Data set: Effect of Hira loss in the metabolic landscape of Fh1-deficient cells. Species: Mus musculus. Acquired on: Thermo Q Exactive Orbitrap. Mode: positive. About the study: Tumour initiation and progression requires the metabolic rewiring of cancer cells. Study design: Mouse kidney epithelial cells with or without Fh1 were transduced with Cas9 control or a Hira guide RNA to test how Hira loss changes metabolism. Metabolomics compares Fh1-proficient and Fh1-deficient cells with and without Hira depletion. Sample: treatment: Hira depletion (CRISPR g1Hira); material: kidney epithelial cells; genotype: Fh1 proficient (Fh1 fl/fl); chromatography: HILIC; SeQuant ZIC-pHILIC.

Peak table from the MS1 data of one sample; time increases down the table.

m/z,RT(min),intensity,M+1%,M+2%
221.138,10.03,2.7e5,-,-
188.958,10.03,2.6e5,-,-
150.058,10.03,2.3e5,-,-
172.110,10.03,2.2e5,-,-
144.085,10.05,3.0e5,-,-
332.185,10.05,2.6e5,-,-
297.159,10.05,2.5e5,-,-
385.196,10.05,2.5e5,-,-
180.159,10.05,2.4e5,-,-
329.173,10.07,1.5e6,-,-
459.122,10.07,3.0e5,-,-
193.133,10.07,2.9e5,-,-
200.173,10.07,2.3e5,-,-
265.165,10.07,2.1e5,-,-
106.050,10.09,2.3e6,-,-
381.145,10.09,2.2e6,-,-
656.251,10.09,1.8e6,31,15
323.174,10.09,1.1e6,-,-
101.060,10.09,5.4e5,-,-
72.081,10.09,5.2e5,-,-
100.112,10.09,4.4e5,-,-
139.050,10.09,3.7e5,-,-
230.140,10.09,3.6e5,-,-
88.076,10.10,1.9e6,-,-
156.082,10.10,5.3e5,-,-
212.067,10.10,3.1e5,-,-
135.101,10.10,3.0e5,-,-
86.071,10.10,2.8e5,-,-
172.097,10.10,2.5e5,-,-
461.138,10.12,7.9e5,-,-
212.128,10.12,4.4e5,-,-
276.155,10.12,3.2e5,-,-
235.154,10.12,3.0e5,-,-
867.338,10.12,2.3e5,-,-
634.269,10.14,1.8e6,32,19
117.066,10.14,8.4e5,-,-
156.083,10.14,6.9e5,-,-
357.252,10.14,4.8e5,-,-
129.138,10.14,4.8e5,-,-
225.134,10.14,4.8e5,-,-
212.071,10.14,4.6e5,-,-
339.620,10.14,4.4e5,-,-
205.143,10.14,4.2e5,-,-
462.157,10.14,4.1e5,-,-
185.092,10.14,3.2e5,-,-
158.165,10.14,2.9e5,-,-
212.081,10.16,1.5e6,-,-
343.164,10.16,9.5e5,-,-
212.112,10.16,9.5e5,-,-
405.171,10.16,8.6e5,-,-
156.070,10.16,6.6e5,-,-
89.107,10.16,4.0e5,-,-
275.103,10.16,4.0e5,-,-
84.064,10.16,3.5e5,-,-
395.160,10.16,3.3e5,-,-
96.064,10.16,3.2e5,-,-
173.092,10.16,2.9e5,-,-
105.794,10.16,2.8e5,-,-
458.249,10.16,2.4e5,-,-
250.051,10.18,2.4e6,-,-
88.039,10.18,2.0e6,-,-
382.200,10.18,1.6e6,-,-
231.123,10.18,4.8e5,-,-
300.194,10.18,4.5e5,-,-
126.055,10.18,4.4e5,-,-
399.144,10.18,4.3e5,-,-
235.634,10.18,3.2e5,-,-
120.081,10.18,3.0e5,-,-
165.102,10.18,2.7e5,-,-
98.984,10.20,4.9e5,-,-
455.253,10.20,4.5e5,-,-
346.031,10.20,4.5e5,-,-
382.148,10.20,3.3e5,-,-
432.279,10.20,2.8e5,-,-
118.061,10.22,1.8e6,-,-
402.143,10.22,1.3e6,20,-
317.137,10.22,8.4e5,-,-
329.148,10.22,7.9e5,-,-
155.081,10.22,3.0e5,-,-
128.082,10.22,2.9e5,-,-
483.259,10.22,2.8e5,-,-
213.094,10.24,2.7e6,-,-
88.076,10.24,1.8e6,-,-
212.114,10.24,7.3e5,-,-
158.081,10.24,7.3e5,-,-
244.165,10.24,5.6e5,-,-
406.202,10.24,4.9e5,-,-
356.184,10.24,4.2e5,-,-
578.273,10.24,4.0e5,-,-
383.204,10.24,3.7e5,-,-
168.113,10.24,3.7e5,-,-
145.097,10.24,3.6e5,-,-
488.259,10.24,3.1e5,-,-
280.121,10.24,3.0e5,-,-
183.078,10.24,3.0e5,-,-
180.102,10.24,2.2e5,-,-
272.171,10.26,1.4e6,-,-
666.125,10.26,6.9e5,-,-
401.194,10.26,3.3e5,-,-
204.134,10.26,3.2e5,-,-
212.014,10.26,3.2e5,-,-
102.091,10.26,2.8e5,-,-
206.140,10.26,2.2e5,-,-
509.183,10.26,2.2e5,-,-
572.270,10.28,6.3e5,-,-
136.589,10.28,5.4e5,-,-
391.284,10.28,3.6e5,-,-
138.066,10.28,3.6e5,-,-
239.148,10.28,3.1e5,-,-
297.159,10.28,2.8e5,-,-
151.087,10.28,2.3e5,-,-
146.980,10.30,1.4e6,-,-
541.160,10.30,1.3e6,21,-
168.069,10.30,6.1e5,-,-
212.116,10.30,5.2e5,-,-
82.052,10.30,4.4e5,-,-
142.086,10.30,3.9e5,-,-
212.176,10.30,3.8e5,-,-
438.201,10.30,3.8e5,-,-
637.134,10.30,3.7e5,-,-
246.133,10.30,3.4e5,-,-
344.227,10.30,3.2e5,-,-
161.092,10.30,3.1e5,-,-
537.165,10.30,2.9e5,-,-
162.043,10.30,2.7e5,-,-
389.177,10.32,7.3e5,-,-
215.102,10.32,6.0e5,-,-
196.080,10.32,4.6e5,-,-
384.220,10.32,4.5e5,-,-
730.264,10.32,3.2e5,-,-
212.081,10.34,1.8e6,-,-
219.097,10.34,9.0e5,-,-
231.133,10.34,5.7e5,-,-
158.154,10.34,4.4e5,-,-
245.058,10.34,3.6e5,-,-
610.183,10.34,3.5e5,39,-
336.147,10.34,3.4e5,-,-
244.118,10.34,3.3e5,-,-
169.097,10.34,3.1e5,-,-
139.016,10.34,2.7e5,-,-
477.141,10.34,2.7e5,-,-
227.113,10.35,2.5e6,13,-
148.053,10.35,1.2e6,-,-
313.175,10.35,5.9e5,-,-
212.061,10.35,5.9e5,-,-
332.998,10.35,4.8e5,-,-
177.054,10.35,3.9e5,-,-
156.138,10.35,3.3e5,-,-
684.200,10.35,2.9e5,-,-
366.143,10.35,2.8e5,-,-
615.174,10.37,2.3e6,-,-
179.048,10.37,2.1e6,-,-
148.051,10.37,5.3e5,-,-
501.167,10.37,4.8e5,-,-
162.022,10.39,4.8e5,-,-
523.146,10.39,4.8e5,-,-
361.171,10.39,3.8e5,-,-
150.076,10.39,3.4e5,-,-
142.097,10.39,2.1e5,-,-
77.021,10.41,1.8e6,-,-
427.150,10.41,1.8e6,-,-
76.021,10.41,6.7e5,-,-
198.052,10.41,6.2e5,-,-
542.067,10.41,6.0e5,-,-
365.206,10.41,5.5e5,-,-
189.087,10.41,5.2e5,-,-
332.005,10.41,5.1e5,-,-
148.040,10.41,3.8e5,-,-
88.076,10.43,1.4e6,-,-
333.176,10.43,7.4e5,-,-
130.044,10.43,6.8e5,-,-
439.210,10.43,5.7e5,-,-
506.205,10.43,3.8e5,-,-
76.020,10.43,2.7e5,-,-
73.789,10.43,2.7e5,-,-
616.177,10.45,5.3e5,-,-
587.247,10.45,4.4e5,-,-
419.187,10.45,3.9e5,-,-
233.058,10.47,9.5e5,-,-
346.046,10.47,6.7e5,-,-
637.156,10.47,5.8e5,24,-
401.247,10.47,5.2e5,-,-
333.564,10.47,4.9e5,-,-
505.221,10.47,4.8e5,-,-
85.028,10.47,4.8e5,-,-
447.690,10.47,4.0e5,-,-
438.178,10.47,3.8e5,-,-
265.165,10.47,2.7e5,-,-
101.073,10.47,2.4e5,-,-
149.057,10.49,2.1e6,5,-
131.034,10.49,1.0e6,-,-
380.173,10.49,5.6e5,-,-
246.156,10.49,5.2e5,-,-
195.122,10.49,4.1e5,-,-
473.119,10.49,4.1e5,-,-
131.047,10.49,4.1e5,-,-
474.061,10.49,3.6e5,-,-
221.138,10.49,2.1e5,-,-
148.070,10.51,6.5e5,-,-
530.270,10.51,6.3e5,-,-
172.060,10.51,5.3e5,-,-
148.073,10.51,4.8e5,-,-
175.071,10.51,3.9e5,-,-
217.107,10.51,3.6e5,-,-
195.088,10.53,1.0e6,-,-
212.075,10.53,7.1e5,-,-
391.192,10.53,5.7e5,-,-
344.034,10.53,5.7e5,-,-
178.122,10.53,5.2e5,-,-
336.180,10.53,4.7e5,-,-
394.188,10.53,4.0e5,-,-
257.149,10.55,1.3e6,-,-
160.097,10.55,1.1e6,-,-
141.066,10.55,5.5e5,-,-
422.183,10.55,5.2e5,-,-
246.079,10.55,4.4e5,-,-
421.199,10.55,4.2e5,-,-
199.144,10.55,3.1e5,-,-
428.036,10.55,3.1e5,-,-
380.129,10.55,2.6e5,-,-
157.097,10.57,6.4e5,-,-
187.127,10.57,3.7e5,-,-
127.087,10.57,3.1e5,-,-
290.072,10.57,3.0e5,-,-
370.233,10.57,2.9e5,-,-
80.049,10.57,2.8e5,-,-
532.721,10.57,2.5e5,-,-
387.190,10.59,1.2e6,24,-
136.062,10.59,8.1e5,-,-
164.092,10.59,4.4e5,-,-
186.221,10.59,4.1e5,-,-
126.102,10.59,3.9e5,-,-
172.097,10.59,2.9e5,-,-
147.168,10.59,2.7e5,-,-
385.196,10.59,2.4e5,-,-
123.055,10.60,2.4e6,-,-
120.065,10.60,2.2e6,-,-
74.097,10.60,2.0e6,-,-
102.128,10.60,1.5e6,-,-
190.107,10.60,1.3e6,-,-
333.063,10.60,1.2e6,-,-
113.071,10.60,1.1e6,-,-
74.060,10.60,9.2e5,-,-
111.117,10.60,6.6e5,-,-
97.040,10.60,4.0e5,-,-
89.071,10.60,3.9e5,-,-
309.129,10.60,3.8e5,-,-
198.084,10.60,3.6e5,-,-
288.144,10.60,3.5e5,-,-
100.076,10.60,3.4e5,-,-
168.113,10.60,3.3e5,-,-
102.091,10.60,3.2e5,-,-
200.173,10.60,3.1e5,-,-
177.100,10.60,2.8e5,-,-
261.159,10.60,2.6e5,-,-
235.154,10.60,2.3e5,-,-
138.066,10.60,2.3e5,-,-
172.116,10.62,1.7e6,-,-
116.070,10.62,9.4e5,-,-
190.071,10.62,8.3e5,-,-
298.096,10.62,7.6e5,-,-
128.070,10.62,4.4e5,-,-
130.086,10.62,4.3e5,-,-
170.092,10.62,4.1e5,-,-
231.124,10.62,3.7e5,-,-
286.201,10.62,3.6e5,-,-
151.096,10.62,3.5e5,-,-
198.124,10.62,3.5e5,-,-
144.085,10.62,3.1e5,-,-
193.133,10.62,3.0e5,-,-
353.206,10.62,2.9e5,-,-
253.179,10.62,2.7e5,-,-
199.180,10.62,2.7e5,-,-
130.159,10.62,2.7e5,-,-
232.118,10.62,2.6e5,-,-
187.107,10.64,9.3e5,-,-
460.195,10.64,7.1e5,-,-
235.080,10.64,6.7e5,-,-
276.195,10.64,6.4e5,-,-
218.149,10.64,4.4e5,-,-
142.086,10.64,4.2e5,-,-
228.123,10.64,4.0e5,-,-
236.073,10.64,3.8e5,-,-
212.072,10.64,3.6e5,-,-
466.146,10.64,3.1e5,-,-
109.076,10.64,3.1e5,-,-
255.058,10.64,3.0e5,-,-
237.169,10.64,2.6e5,-,-
230.140,10.64,2.6e5,-,-
122.081,10.64,2.6e5,-,-
213.112,10.64,2.4e5,-,-
126.074,10.64,2.3e5,-,-
104.107,10.66,1.3e6,-,-
363.187,10.66,5.5e5,-,-
92.071,10.66,3.7e5,-,-
169.097,10.66,3.1e5,-,-
245.149,10.66,2.7e5,-,-
486.280,10.66,2.6e5,-,-
212.121,10.66,2.5e5,-,-
173.092,10.66,2.3e5,-,-
428.275,10.66,2.3e5,-,-
177.055,10.66,2.2e5,-,-
263.087,10.68,2.0e6,10,-
304.113,10.68,1.2e6,-,-
445.164,10.68,7.5e5,-,-
296.116,10.68,3.0e5,-,-
205.037,10.68,2.8e5,-,-
414.259,10.68,2.4e5,-,-
193.143,10.70,7.5e5,-,-
99.055,10.70,3.3e5,-,-
135.101,10.70,3.2e5,-,-
161.092,10.70,2.9e5,-,-
136.087,10.70,2.9e5,-,-
185.092,10.70,2.9e5,-,-
496.156,10.70,2.6e5,-,-
560.160,10.70,2.4e5,-,-
165.102,10.70,2.2e5,-,-
219.097,10.72,4.6e5,-,-
166.086,10.72,4.5e5,-,-
517.217,10.72,3.9e5,-,-
730.264,10.72,3.0e5,-,-
365.104,10.72,2.8e5,-,-
190.117,10.72,2.5e5,-,-
128.082,10.72,2.3e5,-,-
144.065,10.74,7.4e5,-,-
353.207,10.74,4.5e5,-,-
433.203,10.74,4.4e5,-,-
388.253,10.74,3.0e5,-,-
340.027,10.76,1.0e6,-,-
513.138,10.76,7.1e5,-,-
88.112,10.76,7.0e5,-,-
113.090,10.76,6.1e5,-,-
167.101,10.76,4.9e5,-,-
145.133,10.76,3.3e5,-,-
106.086,10.76,3.0e5,-,-
74.024,10.78,6.8e5,-,-
129.102,10.78,4.5e5,-,-
157.061,10.78,4.5e5,-,-
491.156,10.80,2.5e6,24,-
116.034,10.80,1.1e6,-,-
183.078,10.80,2.6e5,-,-
98.984,10.82,1.9e6,-,-
263.049,10.82,1.4e6,-,-
473.138,10.84,2.3e6,22,-
98.789,10.84,2.7e5,-,-
187.080,10.85,1.1e6,-,-
366.024,10.85,3.3e5,-,-
275.052,10.87,1.2e6,-,-
86.096,10.87,9.6e5,-,-
242.126,10.87,7.7e5,-,-
86.095,10.87,5.6e5,-,-
377.150,10.89,1.2e6,-,-
166.026,10.89,8.8e5,-,-
354.178,10.89,3.1e5,-,-
98.984,10.91,2.2e6,-,-
397.155,10.91,1.9e6,-,-
242.077,10.91,3.3e5,-,-
428.108,10.93,1.2e6,-,-
156.042,10.93,1.1e6,-,-
395.174,10.93,4.0e5,-,-
339.108,10.95,1.2e6,-,-
91.783,10.95,1.1e6,-,-
638.193,10.95,8.6e5,-,-
401.248,10.95,7.4e5,-,-
71.072,10.95,3.2e5,-,-
457.204,10.95,3.0e5,-,-
86.096,10.97,1.1e6,-,-
80.973,10.97,8.4e5,-,-
184.099,10.99,1.8e6,-,-
158.154,10.99,5.9e5,-,-
258.110,11.01,1.8e6,-,-
456.200,11.03,1.7e6,-,-
184.045,11.05,1.5e6,-,-
207.159,11.05,9.8e5,-,-
71.073,11.05,8.3e5,-,-
580.226,11.05,2.8e5,-,-
606.248,11.07,1.9e6,-,-
120.065,11.09,2.0e6,-,-
184.101,11.09,1.6e6,-,-
81.045,11.09,1.3e6,-,-
136.022,11.09,8.3e5,-,-
313.176,11.09,7.0e5,-,-
100.112,11.09,6.6e5,-,-
82.053,11.09,6.5e5,-,-
184.122,11.09,2.9e5,-,-
380.173,11.09,2.5e5,-,-
323.174,11.12,8.9e5,-,-
179.048,11.12,3.9e5,-,-
628.230,11.12,3.0e5,-,-
284.032,11.12,2.7e5,-,-
600.208,11.12,2.3e5,-,-
98.984,11.14,2.0e6,-,-
86.096,11.14,9.3e5,-,-
140.011,11.14,7.9e5,-,-
417.142,11.16,1.7e6,-,-
184.096,11.16,1.3e6,-,-
389.121,11.16,1.2e6,-,-
116.071,11.16,6.5e5,-,-
192.033,11.16,5.6e5,-,-
184.142,11.16,5.1e5,-,-
